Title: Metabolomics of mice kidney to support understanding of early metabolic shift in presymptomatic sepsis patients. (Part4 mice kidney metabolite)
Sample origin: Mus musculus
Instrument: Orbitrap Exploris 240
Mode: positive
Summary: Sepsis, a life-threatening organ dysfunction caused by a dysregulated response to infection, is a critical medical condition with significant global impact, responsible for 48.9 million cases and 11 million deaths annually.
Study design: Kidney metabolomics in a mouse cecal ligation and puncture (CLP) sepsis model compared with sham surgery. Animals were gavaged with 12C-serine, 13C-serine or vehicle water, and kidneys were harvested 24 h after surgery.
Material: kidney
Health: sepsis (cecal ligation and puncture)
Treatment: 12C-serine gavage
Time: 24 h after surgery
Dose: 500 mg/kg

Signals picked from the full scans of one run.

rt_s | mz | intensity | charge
263 | 112.051 | 8.8e5 | -
263 | 262.129 | 8.5e5 | -
263 | 189.073 | 7.2e5 | 1
263 | 206.048 | 4.3e5 | -
264 | 403.230 | 1.1e6 | -
264 | 347.664 | 8.6e5 | 2
264 | 228.134 | 8.2e5 | 1
264 | 229.118 | 7.9e5 | -
264 | 264.101 | 7.2e5 | -
264 | 347.229 | 5.0e5 | 1
264 | 355.173 | 3.2e5 | -
264 | 445.720 | 2.8e5 | -
265 | 123.044 | 1.7e6 | 1
265 | 147.044 | 1.4e6 | 1
265 | 217.118 | 1.3e6 | 1
265 | 318.120 | 1.1e6 | 1
265 | 269.113 | 9.7e5 | 1
265 | 119.049 | 7.0e5 | -
265 | 227.103 | 6.4e5 | 1
265 | 282.006 | 6.2e5 | 1
265 | 204.063 | 6.1e5 | -
265 | 329.722 | 4.5e5 | -
265 | 201.123 | 4.3e5 | -
265 | 241.116 | 3.8e5 | -
265 | 363.155 | 2.7e5 | -
265 | 417.075 | 2.4e5 | -
265 | 252.151 | 8.1e5 | 2
265 | 289.151 | 7.5e5 | -
265 | 319.161 | 4.8e5 | -
265 | 223.075 | 2.5e5 | -
265 | 375.199 | 2.5e5 | -
266 | 205.118 | 1.5e6 | 1
266 | 187.108 | 9.4e5 | -
266 | 388.256 | 4.2e5 | -
266 | 390.235 | 4.0e5 | -
266 | 134.081 | 3.7e5 | -
266 | 372.213 | 3.5e5 | -
267 | 207.080 | 1.6e6 | 1
267 | 230.125 | 2.4e5 | -
267 | 158.154 | 2.0e6 | 1
267 | 258.181 | 1.0e6 | -
267 | 104.053 | 8.9e5 | -
267 | 233.113 | 8.6e5 | 1
267 | 239.248 | 3.8e5 | -
268 | 202.119 | 6.5e5 | 1
268 | 508.796 | 5.6e5 | 2
269 | 310.176 | 1.5e6 | 1
269 | 304.139 | 1.1e6 | -
269 | 290.182 | 8.2e5 | 1
269 | 258.108 | 6.9e5 | -
269 | 204.087 | 6.5e5 | -
269 | 126.066 | 5.3e5 | -
269 | 236.113 | 4.4e5 | -
269 | 186.076 | 2.6e5 | -
269 | 281.519 | 9.7e5 | 3
269 | 260.197 | 7.4e5 | -
269 | 318.177 | 6.2e5 | -
269 | 421.775 | 4.5e5 | 2
269 | 74.060 | 3.0e5 | -
270 | 336.711 | 4.1e5 | -
270 | 372.698 | 3.2e5 | 2
271 | 279.101 | 7.4e5 | -
271 | 331.234 | 4.1e5 | -
272 | 289.151 | 9.0e5 | -
272 | 249.108 | 3.8e5 | -
272 | 505.262 | 3.5e5 | 2
272 | 354.214 | 3.0e5 | -
272 | 371.677 | 2.4e5 | -
272 | 261.144 | 1.4e6 | -
272 | 326.182 | 5.9e5 | 1
273 | 343.725 | 1.6e6 | 2
273 | 204.134 | 1.0e6 | -
273 | 381.159 | 7.2e5 | -
273 | 458.236 | 3.8e5 | 1
273 | 389.240 | 3.2e5 | -
273 | 276.101 | 3.2e5 | -
274 | 288.665 | 1.2e6 | -
274 | 402.524 | 9.4e5 | 3
274 | 288.916 | 7.7e5 | -
274 | 175.023 | 5.1e5 | -
274 | 402.188 | 4.4e5 | -
274 | 319.161 | 3.5e5 | 1
274 | 340.198 | 3.1e5 | -
274 | 252.965 | 2.8e5 | -
274 | 603.283 | 2.7e5 | -
274 | 245.113 | 2.5e5 | -
274 | 505.288 | 2.5e5 | -
274 | 251.106 | 2.4e5 | -
274 | 360.188 | 4.9e5 | -
274 | 344.709 | 4.5e5 | -
274 | 272.682 | 3.9e5 | 2
275 | 180.102 | 4.1e5 | -
275 | 290.135 | 3.3e5 | 1
275 | 147.076 | 2.6e5 | -
276 | 310.140 | 1.6e6 | 1
276 | 344.147 | 1.3e6 | 1
276 | 383.229 | 1.2e6 | -
276 | 262.140 | 1.1e6 | 1
276 | 229.118 | 1.0e6 | 1
276 | 197.090 | 5.1e5 | -
276 | 282.143 | 5.0e5 | -
276 | 297.108 | 4.6e5 | -
276 | 287.681 | 4.1e5 | -
276 | 544.309 | 2.5e5 | 1
276 | 143.081 | 2.4e5 | -
276 | 283.129 | 1.5e6 | 1
276 | 245.077 | 1.3e6 | -
276 | 468.220 | 1.1e6 | 1
276 | 255.132 | 3.9e5 | -
276 | 215.139 | 3.2e5 | -
276 | 374.240 | 2.5e5 | -
277 | 306.155 | 1.3e6 | 1
277 | 410.234 | 6.1e5 | -
277 | 388.256 | 5.3e5 | -
277 | 243.077 | 3.7e5 | -
277 | 402.246 | 3.2e5 | -
277 | 255.095 | 2.6e5 | -
277 | 322.222 | 2.5e5 | -
278 | 422.256 | 9.6e5 | 2
278 | 150.058 | 8.7e5 | 1
278 | 217.118 | 8.0e5 | -
278 | 116.071 | 4.7e5 | -
278 | 464.801 | 4.6e5 | -
278 | 292.143 | 4.2e5 | -
278 | 90.055 | 4.0e5 | -
278 | 407.178 | 3.9e5 | 1
278 | 277.103 | 2.6e5 | -
278 | 331.234 | 1.2e6 | -
278 | 222.656 | 9.4e5 | 2
278 | 117.959 | 9.4e5 | -
278 | 390.704 | 5.3e5 | 2
279 | 214.119 | 1.8e6 | 1
279 | 215.103 | 1.6e6 | 1
279 | 261.090 | 3.8e5 | -
279 | 267.145 | 2.7e5 | -
280 | 287.669 | 8.5e5 | 2
280 | 259.104 | 6.6e5 | -
280 | 248.653 | 4.3e5 | -
280 | 244.171 | 4.1e5 | -
280 | 319.696 | 3.8e5 | -
280 | 86.060 | 2.6e5 | -
280 | 373.256 | 1.8e6 | 1
280 | 282.142 | 9.5e5 | -
280 | 112.050 | 8.8e5 | -
280 | 388.256 | 6.0e5 | -
280 | 196.181 | 3.9e5 | -
280 | 147.076 | 3.8e5 | -
280 | 243.134 | 3.2e5 | -
280 | 586.849 | 2.9e5 | 2
281 | 452.728 | 1.5e6 | 2
281 | 354.202 | 1.3e6 | -
281 | 235.129 | 4.5e5 | -
282 | 144.065 | 7.7e5 | -
282 | 255.095 | 5.6e5 | -
282 | 233.113 | 5.6e5 | -
282 | 316.162 | 3.7e5 | -
282 | 204.134 | 2.9e5 | -
282 | 117.959 | 9.1e5 | -
282 | 258.156 | 8.7e5 | -
282 | 303.166 | 6.8e5 | -
282 | 265.085 | 3.2e5 | -
283 | 436.199 | 4.1e5 | -
283 | 325.148 | 3.1e5 | -
283 | 357.250 | 3.0e5 | 1
283 | 309.023 | 2.9e5 | -
283 | 145.037 | 2.6e5 | -
284 | 80.049 | 1.0e6 | -
284 | 307.025 | 5.6e5 | -
284 | 365.174 | 4.6e5 | -
284 | 345.028 | 4.1e5 | -
284 | 347.028 | 3.6e5 | -
284 | 203.103 | 3.5e5 | -
284 | 79.042 | 3.2e5 | -
284 | 222.980 | 2.6e5 | -
284 | 185.165 | 8.1e5 | 1
284 | 90.055 | 5.0e5 | -
284 | 272.161 | 4.9e5 | 1
284 | 384.188 | 4.4e5 | -
284 | 114.055 | 3.6e5 | -
284 | 225.085 | 2.9e5 | -
284 | 279.137 | 2.5e5 | -
285 | 86.096 | 1.6e6 | -
285 | 251.106 | 1.6e6 | 1
285 | 258.174 | 8.1e5 | 2
285 | 255.132 | 6.3e5 | -
285 | 416.262 | 5.4e5 | -
285 | 269.161 | 3.5e5 | -
285 | 374.240 | 3.1e5 | -
285 | 333.075 | 3.0e5 | -
285 | 245.113 | 2.9e5 | -
285 | 555.810 | 2.7e5 | -
286 | 375.188 | 3.4e5 | -
286 | 318.166 | 3.3e5 | -
286 | 373.232 | 2.6e5 | 2
286 | 258.145 | 3.1e5 | -
287 | 286.187 | 1.4e6 | 1
287 | 166.072 | 6.9e5 | -
287 | 377.197 | 6.0e5 | -
287 | 373.219 | 4.6e5 | -
288 | 233.113 | 1.7e6 | 1
